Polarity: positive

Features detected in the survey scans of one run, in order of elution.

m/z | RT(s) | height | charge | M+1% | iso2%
415.872 | 44 | 1.2e2 | - | - | -
804.740 | 44 | 1.0e2 | 1 | 67 | -
645.794 | 44 | 9.7e1 | - | - | -
816.743 | 44 | 9.0e1 | - | - | -
529.850 | 44 | 8.5e1 | - | - | -
722.756 | 44 | 8.3e1 | - | - | -
382.918 | 44 | 7.6e1 | - | - | -
428.888 | 44 | 7.6e1 | - | - | -
810.743 | 44 | 7.4e1 | - | - | -
753.756 | 44 | 7.3e1 | - | - | -
653.773 | 44 | 7.2e1 | - | - | -
657.806 | 44 | 7.0e1 | - | - | -
612.787 | 44 | 6.6e1 | - | - | -
633.791 | 44 | 6.5e1 | - | - | -
744.762 | 44 | 6.3e1 | - | - | -
384.919 | 44 | 6.1e1 | - | - | -
680.783 | 44 | 6.0e1 | - | - | -
791.748 | 44 | 5.9e1 | - | - | -
745.756 | 44 | 5.9e1 | - | - | -
811.737 | 44 | 5.8e1 | - | - | -
934.694 | 44 | 5.6e1 | - | - | -
781.744 | 44 | 5.3e1 | - | - | -
703.270 | 44 | 5.3e1 | - | - | -
798.743 | 44 | 5.2e1 | - | - | -
808.737 | 44 | 4.9e1 | - | - | -
129.033 | 45 | 1.3e2 | - | - | -
215.918 | 45 | 1.2e2 | - | - | -
720.756 | 45 | 1.2e2 | - | - | -
399.894 | 45 | 1.2e2 | - | - | -
130.965 | 45 | 1.2e2 | - | - | -
546.823 | 45 | 1.1e2 | - | - | -
734.738 | 45 | 1.0e2 | - | - | -
446.854 | 45 | 1.0e2 | - | - | -
662.781 | 45 | 9.8e1 | - | - | -
818.734 | 45 | 9.3e1 | 1 | 80 | -
559.832 | 45 | 9.0e1 | - | - | -
775.743 | 45 | 8.9e1 | - | - | -
834.725 | 45 | 8.9e1 | - | - | -
768.755 | 45 | 8.6e1 | - | - | -
711.761 | 45 | 8.5e1 | - | - | -
